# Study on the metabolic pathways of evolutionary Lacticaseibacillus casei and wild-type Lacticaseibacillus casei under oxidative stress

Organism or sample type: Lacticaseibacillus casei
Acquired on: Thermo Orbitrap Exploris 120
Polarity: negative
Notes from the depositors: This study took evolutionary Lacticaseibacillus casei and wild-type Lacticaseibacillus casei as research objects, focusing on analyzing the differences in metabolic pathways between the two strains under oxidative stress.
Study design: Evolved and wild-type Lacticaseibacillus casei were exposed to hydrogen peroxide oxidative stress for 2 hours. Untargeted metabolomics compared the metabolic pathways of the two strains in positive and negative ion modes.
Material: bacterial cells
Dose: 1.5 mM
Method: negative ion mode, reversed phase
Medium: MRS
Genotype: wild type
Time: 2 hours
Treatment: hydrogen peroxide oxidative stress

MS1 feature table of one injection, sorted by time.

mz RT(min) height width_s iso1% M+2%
91.0037 0.02 1.1e6 2 - -
146.9386 0.04 3.3e6 1 - -
91.0037 0.04 1.0e6 3 - -
96.9601 0.04 8.3e5 3 - -
99.0088 0.04 4.3e5 20 - -
72.9931 0.06 7.8e5 4 - -
75.0087 0.07 3.1e6 4 - -
88.0040 0.07 5.4e5 4 - -
115.0401 0.08 4.5e5 1 - -
96.9601 0.08 7.9e5 2 - -
146.9387 0.10 3.4e6 16 - -
96.9601 0.11 8.4e5 8 - -
115.0401 0.11 5.5e5 4 - -
117.0194 0.11 7.3e5 6 - -
112.9993 0.12 5.3e5 6 - -
91.0037 0.13 1.1e6 8 - -
100.0040 0.15 4.6e5 8 - -
117.0194 0.16 7.4e5 3 - -
100.0040 0.18 4.9e5 1 - -
75.0088 0.18 3.0e6 3 - -
102.9488 0.20 1.0e6 8 - -
115.0401 0.20 5.3e5 3 5 -
112.9993 0.22 4.9e5 1 - -
115.0401 0.22 5.2e5 3 - -
121.0297 0.22 4.5e5 2 - -
75.0088 0.23 3.2e6 2 - -
121.0295 0.23 5.3e5 4 - -
100.0040 0.24 4.1e5 3 - -
101.0244 0.25 1.2e6 3 - -
117.0194 0.25 7.7e5 23 6 -
112.9857 0.25 7.4e5 19 - -
112.9993 0.26 4.4e5 1 - -
75.0088 0.27 3.2e6 5 - -
96.9601 0.27 7.9e5 3 - -
129.0194 0.27 6.3e5 4 - -
115.0401 0.27 5.4e5 3 - -
112.9993 0.28 4.8e5 3 - -
102.9488 0.30 9.5e5 2 - -
100.0040 0.30 4.3e5 2 - -
129.0558 0.31 1.1e6 7 - -
96.9603 0.31 6.7e5 2 - -
122.0248 0.31 4.4e5 5 - -
75.0088 0.32 3.1e6 1 - -
91.0037 0.32 1.1e6 2 - -
115.0401 0.32 5.1e5 2 8 -
102.9488 0.32 9.2e5 6 - -
72.9931 0.33 6.5e5 5 - -
88.0040 0.33 5.5e5 27 - -
112.9993 0.33 5.0e5 17 - -
72.9931 0.39 5.8e5 3 - -
96.9601 0.42 6.1e5 4 - -
146.9386 0.43 2.7e6 2 - -
72.9931 0.43 7.3e5 7 - -
100.0040 0.43 4.2e5 6 - -
75.0087 0.43 2.9e6 1 - -
102.9488 0.45 8.6e5 5 - -
96.9601 0.45 6.7e5 4 - -
195.8109 0.46 8.6e5 3 - -
75.0087 0.47 3.1e6 2 - -
146.9386 0.47 3.1e6 4 - -
197.8080 0.47 1.1e6 3 2 55
187.8610 0.47 8.9e5 4 4 63
160.8421 0.47 2.4e6 5 - -
129.0557 0.47 1.0e6 12 - -
162.8391 0.48 2.3e6 5 2 33
205.8397 0.48 1.0e6 3 - -
207.8368 0.48 1.0e6 3 - -
215.8685 0.49 9.1e5 3 - -
217.8656 0.49 5.4e5 4 - -
304.9091 0.49 2.5e6 1 - -
294.8799 0.49 8.0e5 2 - -
148.9498 0.50 1.9e6 4 12 -
320.8860 0.50 1.2e6 2 - -
203.0048 0.50 7.9e5 4 - -
170.8333 0.50 5.0e5 2 - -
275.9062 0.50 8.2e5 3 - -
218.9823 0.50 6.5e5 4 - -
306.9064 0.50 4.4e5 3 - -
88.9880 0.50 3.2e6 3 - -
75.0087 0.50 3.0e6 1 - -
394.8849 0.50 5.9e5 3 24 46
262.9301 0.51 3.4e6 3 28 56
500.9197 0.51 1.9e6 2 - -
278.9076 0.51 1.8e6 3 19 47
392.8878 0.51 1.2e6 2 - -
91.0037 0.51 1.1e6 17 - -
164.9273 0.51 8.4e5 4 - -
150.9470 0.51 8.0e5 3 11 -
376.9101 0.51 6.8e5 3 - -
603.8838 0.51 5.2e5 2 - -
408.8646 0.51 5.2e5 3 - -
520.8928 0.51 5.1e5 2 35 -
316.9851 0.51 4.9e5 3 - -
473.9260 0.51 4.9e5 2 - -
504.8795 0.51 4.9e5 2 47 -
130.9836 0.51 2.7e6 3 13 17
146.9612 0.51 2.3e6 3 - -
114.9887 0.51 1.6e6 3 - -
502.9180 0.51 1.3e6 2 46 25
501.9209 0.51 1.3e6 2 - -
244.9641 0.51 1.2e6 3 25 28
472.9246 0.51 8.2e5 2 - -
602.8832 0.51 8.0e5 2 - -
604.8811 0.51 6.5e5 2 48 -
406.9093 0.51 6.0e5 2 26 -
488.9019 0.51 5.1e5 2 45 45
474.9229 0.51 5.0e5 2 47 -
506.8685 0.51 4.9e5 2 - -
630.8770 0.51 4.7e5 2 - -
378.9074 0.51 4.3e5 2 34 30
760.8360 0.51 4.3e5 2 - -
417.8921 0.52 2.8e6 2 - -
548.8515 0.52 2.1e6 2 38 22
434.8697 0.52 2.0e6 3 - -
547.8503 0.52 1.4e6 2 - -
276.9533 0.52 1.1e6 3 - -
618.8605 0.52 9.1e5 2 60 63
531.8729 0.52 7.8e5 2 - -
178.9490 0.52 7.6e5 3 - -
646.8549 0.52 7.3e5 2 60 52
662.8321 0.52 6.4e5 2 42 40
564.8281 0.52 5.4e5 2 35 -
776.8130 0.52 5.3e5 2 76 47
314.9000 0.52 5.0e5 2 22 76
433.8697 0.52 3.4e6 2 - -
563.8276 0.52 8.8e5 2 - -
312.9033 0.52 8.3e5 2 - -
292.9293 0.52 7.5e5 3 - -
334.8648 0.52 6.5e5 2 - -
435.8671 0.52 6.0e5 3 - -
101.9519 0.52 5.9e5 3 - -
634.8365 0.52 4.3e5 2 65 -
145.9417 0.53 2.7e6 3 - -
293.8832 0.53 1.9e6 3 27 47
305.9086 0.53 1.6e6 3 - -
449.8470 0.53 9.8e5 2 - -
448.8448 0.53 4.6e5 2 - -
99.0088 0.53 4.3e5 9 - -
309.8607 0.53 4.3e5 2 - -
389.0365 0.53 3.3e6 1 20 -
503.0170 0.53 2.8e6 1 39 31
518.9942 0.53 1.7e6 1 - -
487.0393 0.53 1.5e6 1 - -
375.1257 0.53 1.4e6 1 - -
404.0122 0.53 1.2e6 1 - -
405.0140 0.53 1.1e6 1 - -
616.9971 0.53 1.1e6 1 - -
632.9748 0.53 1.1e6 1 - -
316.1002 0.53 6.6e5 2 - -
517.9927 0.53 6.2e5 1 - -
533.9703 0.53 6.2e5 1 - -
618.9958 0.53 5.7e5 1 - -
489.1060 0.53 5.3e5 1 - -
179.9029 0.53 4.9e5 2 - -
505.0834 0.53 4.8e5 1 - -
275.0562 0.54 3.2e6 1 8 -
202.1198 0.54 2.1e6 2 9 -
290.0315 0.54 2.0e6 1 - -
178.9778 0.54 1.6e6 1 - -
206.9727 0.54 1.6e6 1 - -
216.1354 0.54 1.5e6 2 - -
230.1259 0.54 1.2e6 2 - -
274.1409 0.54 9.3e5 2 - -
232.1303 0.54 9.3e5 2 - -
245.0630 0.54 9.1e5 1 - -
470.9045 0.54 7.6e5 1 - -
333.1416 0.54 7.1e5 2 - -
275.0729 0.54 6.6e5 1 - -
299.0227 0.54 6.2e5 1 - -
291.0511 0.54 5.7e5 1 - -
347.1571 0.54 5.3e5 2 - -
364.1724 0.54 4.8e5 2 - -
260.1253 0.54 4.5e5 2 - -
391.1032 0.54 4.3e5 1 - -
287.0848 0.54 2.2e6 1 13 -
356.9238 0.54 1.9e6 1 - -
343.0433 0.54 1.5e6 1 - -
303.0625 0.54 1.4e6 1 - -
293.1356 0.54 1.4e6 2 - -
340.9462 0.54 1.3e6 1 - -
161.0932 0.54 1.1e6 2 - -
246.1460 0.54 1.0e6 2 - -
457.0240 0.54 9.9e5 1 - -
239.1151 0.54 8.2e5 3 - -
323.1461 0.54 7.2e5 2 - -
222.0375 0.54 6.5e5 1 - -
217.1194 0.54 6.0e5 1 - -
378.1881 0.54 5.9e5 2 - -
473.0021 0.54 5.0e5 1 - -
310.9309 0.55 2.5e6 1 - -
355.0720 0.55 2.1e6 1 - -
463.0415 0.55 2.0e6 1 - -
211.0837 0.55 1.9e6 2 - -
395.0535 0.55 1.8e6 1 - -
479.0174 0.55 1.4e6 1 - -
411.0306 0.55 1.3e6 1 - -
225.0994 0.55 1.3e6 4 - -
423.0597 0.55 1.3e6 1 - -
257.9191 0.55 1.1e6 1 - -
371.0494 0.55 1.0e6 1 - -
